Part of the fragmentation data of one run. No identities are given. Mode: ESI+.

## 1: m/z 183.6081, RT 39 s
BEGIN PEAKS
pic 83.0597 / 3186
pic 93.0423 / 1143
pic 94.0444 / 637
pic 95.0629 / 637
pic 110.0710 / 10000
pic 111.0643 / 681
pic 118.0772 / 703
pic 136.0797 / 659
pic 140.0039 / 1494
pic 152.0009 / 417
pic 163.1042 / 439
pic 170.0804 / 813
END PEAKS

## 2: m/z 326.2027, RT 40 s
BEGIN PEAKS
pic 70.0613 / 1445
pic 71.0679 / 606
pic 86.0975 / 1166
pic 110.0786 / 676
pic 116.0634 / 769
pic 117.0681 / 699
pic 132.0795 / 559
pic 141.0996 / 559
pic 143.0598 / 792
pic 147.1058 / 792
pic 150.1285 / 723
pic 170.0389 / 909
pic 174.0856 / 583
pic 181.0501 / 769
pic 185.0863 / 839
pic 209.0653 / 792
pic 213.1219 / 10000
pic 214.1184 / 1399
pic 214.9773 / 652
pic 264.0591 / 746
pic 275.0998 / 909
pic 293.0168 / 746
END PEAKS

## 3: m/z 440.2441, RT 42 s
BEGIN PEAKS
pic 72.0762 / 796
pic 123.0813 / 1008
pic 147.0802 / 4988
pic 154.0747 / 875
pic 169.1086 / 769
pic 170.1303 / 875
pic 198.1249 / 690
pic 203.1021 / 3235
pic 207.1251 / 637
pic 209.0560 / 504
pic 213.1156 / 583
pic 219.0902 / 1035
pic 227.1004 / 1857
pic 230.1165 / 3184
pic 234.1337 / 557
pic 244.1303 / 10000
pic 245.1388 / 1326
pic 245.2147 / 716
pic 268.1454 / 530
pic 330.0829 / 716
pic 389.0403 / 955
pic 412.0773 / 557
END PEAKS

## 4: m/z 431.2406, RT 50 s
BEGIN PEAKS
pic 70.0665 / 734
pic 86.0915 / 819
pic 130.0507 / 876
pic 136.0795 / 734
pic 146.0637 / 1356
pic 153.1028 / 678
pic 155.0809 / 763
pic 164.0496 / 847
pic 187.1439 / 2260
pic 188.0674 / 1610
pic 199.1083 / 678
pic 215.1401 / 706
pic 217.1144 / 10000
pic 243.1228 / 819
pic 244.1273 / 2373
pic 247.1245 / 706
pic 286.1395 / 819
pic 309.0844 / 649
pic 309.9704 / 1215
pic 313.2108 / 649
pic 314.0349 / 791
pic 317.2510 / 819
END PEAKS

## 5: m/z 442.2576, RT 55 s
BEGIN PEAKS
pic 70.0612 / 919
pic 86.0952 / 1170
pic 89.9182 / 696
pic 140.0792 / 696
pic 185.0837 / 947
pic 185.1641 / 1978
pic 188.0724 / 724
pic 205.1117 / 780
pic 211.1439 / 724
pic 213.0807 / 1170
pic 215.1437 / 1671
pic 228.0292 / 613
pic 230.1159 / 10000
pic 231.1585 / 668
pic 244.1309 / 1393
pic 294.1414 / 724
pic 298.2001 / 641
pic 316.9901 / 668
pic 329.1569 / 780
pic 345.2025 / 807
pic 365.1781 / 641
pic 423.1973 / 752
END PEAKS

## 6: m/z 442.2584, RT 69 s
BEGIN PEAKS
pic 87.0522 / 604
pic 102.0518 / 875
pic 133.0540 / 687
pic 136.0720 / 854
pic 146.0560 / 1166
pic 151.0869 / 667
pic 167.0759 / 542
pic 169.1503 / 396
pic 185.1692 / 458
pic 188.0722 / 709
pic 200.1304 / 479
pic 203.0990 / 500
pic 212.1049 / 1000
pic 213.0860 / 1896
pic 230.1127 / 10000
pic 231.1119 / 1395
pic 233.0664 / 1000
pic 244.1375 / 833
pic 259.0795 / 709
pic 309.1628 / 479
pic 311.0822 / 646
pic 325.1100 / 583
END PEAKS

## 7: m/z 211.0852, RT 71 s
BEGIN PEAKS
pic 84.0398 / 744
pic 98.0608 / 439
pic 104.9831 / 420
pic 120.9828 / 401
pic 138.1319 / 878
pic 165.1290 / 801
pic 167.0594 / 420
pic 168.0653 / 7998
pic 169.0754 / 1145
pic 176.9818 / 458
pic 181.0741 / 496
pic 182.0823 / 1069
pic 183.0902 / 4314
pic 191.1177 / 534
pic 196.0648 / 2749
pic 197.0643 / 1126
pic 211.0838 / 10000
END PEAKS

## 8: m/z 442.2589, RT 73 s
BEGIN PEAKS
pic 70.0643 / 1098
pic 84.0807 / 787
pic 86.0914 / 811
pic 87.0997 / 620
pic 147.0745 / 787
pic 151.0825 / 645
pic 169.1337 / 692
pic 173.1445 / 787
pic 185.1692 / 1552
pic 211.1436 / 620
pic 213.0957 / 1026
pic 222.0053 / 692
pic 227.0962 / 1265
pic 230.1127 / 10000
pic 231.1146 / 1384
pic 233.0713 / 1098
pic 244.1339 / 2314
pic 266.0198 / 1122
pic 304.7293 / 859
pic 381.0348 / 836
pic 395.1483 / 836
pic 412.1152 / 740
END PEAKS

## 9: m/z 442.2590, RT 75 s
BEGIN PEAKS
pic 70.0612 / 795
pic 86.0949 / 663
pic 133.0600 / 871
pic 173.1196 / 587
pic 186.1629 / 625
pic 195.0860 / 587
pic 199.9863 / 530
pic 211.1439 / 530
pic 213.0877 / 1231
pic 214.1614 / 568
pic 217.1133 / 587
pic 230.1124 / 10000
pic 231.1167 / 2102
pic 232.1189 / 757
pic 233.0716 / 644
pic 234.0652 / 474
pic 244.1311 / 2480
pic 313.2110 / 474
pic 329.1800 / 852
pic 332.6935 / 625
pic 335.0928 / 530
pic 341.9888 / 493
END PEAKS

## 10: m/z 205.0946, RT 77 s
BEGIN PEAKS
pic 91.0520 / 3123
pic 115.0569 / 2471
pic 116.0513 / 1482
pic 117.0593 / 2312
pic 118.0639 / 7588
pic 119.0665 / 1127
pic 130.0677 / 1245
pic 132.0824 / 2273
pic 142.0684 / 2036
pic 143.0727 / 10000
pic 144.0775 / 3281
pic 145.0794 / 692
pic 146.0600 / 8223
pic 147.0640 / 2312
pic 151.0435 / 751
pic 153.9559 / 533
pic 157.0798 / 593
pic 158.0880 / 751
pic 159.0887 / 1462
pic 160.0818 / 850
pic 170.0605 / 1364
pic 188.0650 / 3242
END PEAKS

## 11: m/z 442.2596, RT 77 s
BEGIN PEAKS
pic 70.0643 / 506
pic 86.0915 / 383
pic 115.0833 / 491
pic 133.0628 / 460
pic 140.0716 / 491
pic 147.0747 / 445
pic 185.0900 / 445
pic 185.1620 / 798
pic 186.1662 / 429
pic 187.1121 / 460
pic 188.0462 / 429
pic 213.0873 / 1028
pic 215.1267 / 491
pic 227.1061 / 721
pic 230.1143 / 10000
pic 231.1148 / 1395
pic 233.0618 / 445
pic 244.1178 / 414
pic 265.0749 / 522
pic 338.1568 / 613
pic 347.4088 / 506
pic 418.3763 / 859
END PEAKS

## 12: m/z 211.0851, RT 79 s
BEGIN PEAKS
pic 84.9571 / 417
pic 110.0587 / 724
pic 126.0405 / 399
pic 142.0701 / 471
pic 144.0447 / 634
pic 154.0665 / 634
pic 167.0183 / 435
pic 168.0694 / 7734
pic 168.1721 / 453
pic 169.0716 / 996
pic 182.0804 / 1069
pic 183.0922 / 2917
pic 184.1012 / 1196
pic 184.9732 / 381
pic 187.0160 / 453
pic 188.9824 / 417
pic 193.0771 / 978
pic 194.9523 / 489
pic 196.0636 / 2246
pic 197.0657 / 598
pic 211.0870 / 10000
END PEAKS

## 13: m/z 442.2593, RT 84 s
BEGIN PEAKS
pic 70.0611 / 492
pic 86.0965 / 889
pic 133.0584 / 388
pic 167.0923 / 224
pic 169.1336 / 207
pic 185.0910 / 216
pic 185.1653 / 1174
pic 186.1626 / 224
pic 188.0695 / 881
pic 190.0792 / 216
pic 196.1198 / 371
pic 197.1332 / 250
pic 200.1212 / 207
pic 213.0868 / 2374
pic 214.1084 / 354
pic 227.0961 / 216
pic 230.1133 / 10000
pic 231.1147 / 1356
pic 317.0690 / 276
pic 329.1748 / 285
pic 369.8943 / 216
END PEAKS

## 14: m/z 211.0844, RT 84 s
BEGIN PEAKS
pic 102.9682 / 393
pic 106.0371 / 407
pic 110.0653 / 421
pic 128.0520 / 365
pic 140.0412 / 534
pic 145.0101 / 337
pic 155.1204 / 464
pic 168.0677 / 9326
pic 169.0786 / 618
pic 181.0668 / 281
pic 182.0800 / 351
pic 183.0922 / 2261
pic 184.0898 / 351
pic 184.9730 / 435
pic 196.0629 / 3005
pic 197.0662 / 1770
pic 209.1292 / 379
pic 211.0872 / 10000
END PEAKS

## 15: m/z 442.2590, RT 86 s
BEGIN PEAKS
pic 70.0640 / 472
pic 86.0915 / 300
pic 133.0593 / 457
pic 146.0560 / 262
pic 147.0801 / 232
pic 149.9877 / 210
pic 173.1264 / 390
pic 185.1638 / 1761
pic 200.1449 / 285
pic 213.0875 / 1912
pic 230.1157 / 10000
pic 231.1147 / 1110
pic 236.0489 / 277
pic 244.1321 / 427
pic 245.1146 / 307
pic 311.1385 / 225
END PEAKS

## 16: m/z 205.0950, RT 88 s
BEGIN PEAKS
pic 91.0537 / 3533
pic 103.0524 / 551
pic 109.9919 / 688
pic 115.0545 / 3333
pic 116.0540 / 994
pic 117.0551 / 3411
pic 118.0647 / 9907
pic 119.0666 / 2462
pic 130.0636 / 3684
pic 132.0804 / 3716
pic 141.0540 / 428
pic 142.0625 / 5122
pic 143.0719 / 10000
pic 144.0787 / 5352
pic 145.0794 / 551
pic 146.0592 / 8120
pic 147.0571 / 596
pic 159.0936 / 3120
pic 170.0586 / 2522
pic 171.0675 / 688
pic 175.1044 / 474
pic 188.0712 / 2202
END PEAKS

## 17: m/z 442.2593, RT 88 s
BEGIN PEAKS
pic 70.0631 / 282
pic 72.0762 / 214
pic 86.0915 / 473
pic 167.0843 / 221
pic 169.1378 / 206
pic 173.1279 / 221
pic 184.1043 / 320
pic 185.1648 / 1564
pic 197.1373 / 229
pic 213.0876 / 2235
pic 227.1060 / 381
pic 230.1128 / 10000
pic 231.1271 / 221
pic 232.1188 / 221
pic 233.0675 / 282
pic 234.0749 / 282
pic 244.1328 / 702
pic 246.0636 / 244
pic 355.1019 / 237
END PEAKS

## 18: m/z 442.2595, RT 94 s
BEGIN PEAKS
pic 70.0625 / 873
pic 86.0945 / 925
pic 87.0998 / 221
pic 100.0718 / 215
pic 133.0605 / 617
pic 169.1360 / 343
pic 185.1625 / 931
pic 199.0227 / 227
pic 202.1100 / 239
pic 213.0867 / 1676
pic 227.0993 / 373
pic 230.1137 / 10000
pic 231.1175 / 1268
pic 233.0675 / 594
pic 244.1274 / 745
pic 278.9821 / 221
END PEAKS

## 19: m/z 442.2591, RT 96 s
BEGIN PEAKS
pic 86.0932 / 671
pic 87.0998 / 217
pic 115.0970 / 251
pic 130.0507 / 644
pic 133.0606 / 468
pic 147.0698 / 481
pic 169.1472 / 224
pic 185.1619 / 922
pic 186.1628 / 305
pic 194.9791 / 251
pic 198.1337 / 224
pic 213.0896 / 1688
pic 214.0901 / 434
pic 227.1013 / 319
pic 230.1139 / 10000
pic 231.1126 / 522
pic 233.0703 / 1864
pic 244.1308 / 1213
pic 306.0216 / 217
pic 329.1832 / 359
pic 362.3575 / 237
pic 372.8674 / 264
END PEAKS

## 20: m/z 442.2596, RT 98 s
BEGIN PEAKS
pic 70.0639 / 473
pic 74.0922 / 404
pic 86.0928 / 1525
pic 115.0901 / 393
pic 133.0592 / 508
pic 147.0728 / 646
pic 173.1234 / 831
pic 179.1337 / 427
pic 185.1678 / 681
pic 197.1332 / 566
pic 198.1246 / 554
pic 212.0959 / 508
pic 213.0860 / 2356
pic 227.1060 / 554
pic 230.1142 / 10000
pic 231.1122 / 981
pic 233.0664 / 4712
pic 234.0724 / 623
pic 239.0945 / 520
pic 244.1278 / 2957
pic 245.1345 / 427
pic 293.9663 / 393
END PEAKS

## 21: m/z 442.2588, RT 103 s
BEGIN PEAKS
pic 70.0642 / 1238
pic 72.0762 / 544
pic 84.0399 / 997
pic 86.0988 / 936
pic 115.0902 / 574
pic 130.0435 / 861
pic 147.0739 / 2991
pic 169.1285 / 891
pic 173.1284 / 2825
pic 185.1633 / 1586
pic 213.0914 / 2296
pic 214.0809 / 725
pic 227.1025 / 2372
pic 230.1122 / 8247
pic 231.1179 / 529
pic 233.0681 / 5059
pic 234.0750 / 831
pic 241.0898 / 574
pic 244.1302 / 10000
pic 245.1248 / 740
pic 329.1934 / 498
pic 414.0981 / 483
END PEAKS

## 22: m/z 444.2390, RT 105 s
BEGIN PEAKS
pic 70.0630 / 687
pic 84.0399 / 316
pic 86.0940 / 344
pic 130.0489 / 1094
pic 147.0754 / 2729
pic 169.1296 / 352
pic 173.1266 / 2793
pic 185.1624 / 1003
pic 197.1302 / 660
pic 198.1286 / 416
pic 199.1091 / 398
pic 213.0832 / 1058
pic 226.1205 / 488
pic 227.1058 / 1881
pic 230.1128 / 506
pic 232.1093 / 316
pic 233.0711 / 2913
pic 237.0883 / 362
pic 244.1306 / 10000
pic 245.1289 / 524
pic 266.1138 / 326
pic 427.2101 / 316
END PEAKS

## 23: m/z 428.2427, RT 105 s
BEGIN PEAKS
pic 70.0666 / 367
pic 130.0508 / 1024
pic 147.0739 / 1896
pic 148.0809 / 417
pic 157.1342 / 1567
pic 183.1450 / 518
pic 185.1208 / 303
pic 201.0963 / 392
pic 217.1227 / 379
pic 226.1179 / 506
pic 227.1018 / 1390
pic 233.0683 / 1049
pic 240.1181 / 405
pic 244.1291 / 10000
pic 245.1373 / 493
pic 246.1337 / 405
pic 280.2189 / 341
pic 298.0351 / 341
pic 303.0630 / 329
pic 324.0998 / 303
pic 355.1622 / 341
pic 357.2193 / 316
END PEAKS

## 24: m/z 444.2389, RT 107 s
BEGIN PEAKS
pic 70.0628 / 490
pic 86.0932 / 710
pic 101.0692 / 338
pic 130.0523 / 397
pic 147.0781 / 1277
pic 169.1356 / 380
pic 170.1385 / 380
pic 173.1254 / 964
pic 174.1612 / 347
pic 197.1275 / 786
pic 213.0942 / 355
pic 227.1017 / 1733
pic 228.1053 / 355
pic 230.1111 / 457
pic 231.0997 / 1048
pic 233.0717 / 583
pic 242.1004 / 321
pic 244.1293 / 10000
pic 245.1313 / 617
pic 259.0696 / 321
pic 302.7081 / 355
pic 329.1801 / 304
END PEAKS

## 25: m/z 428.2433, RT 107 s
BEGIN PEAKS
pic 70.0639 / 300
pic 87.0940 / 345
pic 129.0641 / 274
pic 130.0481 / 680
pic 147.0733 / 3127
pic 148.0814 / 601
pic 157.1325 / 442
pic 173.0526 / 309
pic 185.0948 / 521
pic 191.0739 / 327
pic 195.1128 / 309
pic 200.1036 / 292
pic 215.1361 / 300
pic 217.1177 / 292
pic 227.1039 / 1987
pic 228.1010 / 300
pic 233.0717 / 865
pic 244.1305 / 10000
pic 245.1301 / 1545
pic 246.1276 / 292
pic 298.1717 / 327
pic 357.2194 / 433
END PEAKS

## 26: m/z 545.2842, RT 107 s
BEGIN PEAKS
pic 119.0782 / 1138
pic 128.0667 / 754
pic 171.1110 / 1522
pic 181.0943 / 1729
pic 186.0898 / 837
pic 195.0754 / 2318
pic 199.1071 / 1385
pic 202.1163 / 1125
pic 203.1111 / 947
pic 213.0955 / 1111
pic 215.1404 / 9917
pic 216.1402 / 988
pic 230.1140 / 10000
pic 231.1236 / 1057
pic 270.1043 / 686
pic 285.1636 / 974
pic 286.1398 / 727
pic 287.1354 / 1605
pic 298.1705 / 974
pic 316.1849 / 4006
pic 331.1571 / 2646
pic 409.2108 / 1029
END PEAKS

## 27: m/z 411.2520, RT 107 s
BEGIN PEAKS
pic 86.0916 / 997
pic 115.0902 / 1093
pic 122.0792 / 900
pic 140.0717 / 1029
pic 147.0773 / 1929
pic 169.1257 / 1061
pic 171.1448 / 1511
pic 183.1488 / 1190
pic 213.1242 / 10000
pic 227.1021 / 1479
pic 239.1046 / 997
pic 244.1289 / 2830
pic 245.1072 / 1222
pic 249.1530 / 1190
pic 279.0465 / 1029
pic 282.8607 / 1190
pic 285.1165 / 2251
pic 298.0352 / 1061
pic 332.0196 / 1190
pic 343.0388 / 1222
pic 355.9435 / 1029
pic 374.1119 / 1093
END PEAKS

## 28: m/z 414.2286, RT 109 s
BEGIN PEAKS
pic 70.0644 / 1089
pic 86.0962 / 477
pic 116.0702 / 467
pic 130.0494 / 905
pic 137.1004 / 321
pic 140.1095 / 321
pic 143.1175 / 807
pic 144.1215 / 681
pic 147.0762 / 1693
pic 157.1359 / 311
pic 168.0665 / 739
pic 172.1562 / 360
pic 213.1249 / 2734
pic 214.1234 / 1021
pic 215.1270 / 350
pic 227.0999 / 1343
pic 228.1220 / 331
pic 244.1302 / 10000
pic 245.1338 / 1168
pic 303.0884 / 321
pic 344.0906 / 311
pic 390.1854 / 331
END PEAKS

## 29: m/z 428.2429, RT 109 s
BEGIN PEAKS
pic 116.0702 / 863
pic 130.0523 / 2345
pic 147.0758 / 2795
pic 148.0816 / 582
pic 153.0975 / 657
pic 157.1359 / 600
pic 169.0513 / 1201
pic 177.0755 / 751
pic 185.1178 / 657
pic 187.1123 / 582
pic 197.1304 / 563
pic 208.0895 / 788
pic 209.0838 / 544
pic 213.1292 / 900
pic 215.1363 / 600
pic 217.1135 / 938
pic 227.1064 / 1370
pic 243.1332 / 676
pic 244.1293 / 10000
pic 245.1349 / 1332
pic 258.0653 / 882
pic 317.1267 / 638
END PEAKS

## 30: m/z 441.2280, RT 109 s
BEGIN PEAKS
pic 94.0259 / 1257
pic 116.0713 / 3286
pic 147.0784 / 1829
pic 169.1311 / 10000
pic 173.1309 / 1315
pic 183.1489 / 1343
pic 185.1621 / 1343
pic 196.0579 / 1229
pic 197.1288 / 7173
pic 201.1223 / 1458
pic 213.1140 / 2800
pic 222.1009 / 1057
pic 227.1058 / 8345
pic 229.1170 / 1315
pic 230.1160 / 4258
pic 244.1214 / 2285
pic 285.1059 / 1000
pic 326.1739 / 3257
pic 357.1044 / 1057
pic 359.2102 / 1086
pic 364.1439 / 1143
pic 438.1220 / 1428
END PEAKS

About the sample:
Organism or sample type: Pseudomonas aeruginosa
MS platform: microTOF LC
Extract: ethyl acetate/methanol
Genotype: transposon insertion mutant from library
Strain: PA14
Dataset: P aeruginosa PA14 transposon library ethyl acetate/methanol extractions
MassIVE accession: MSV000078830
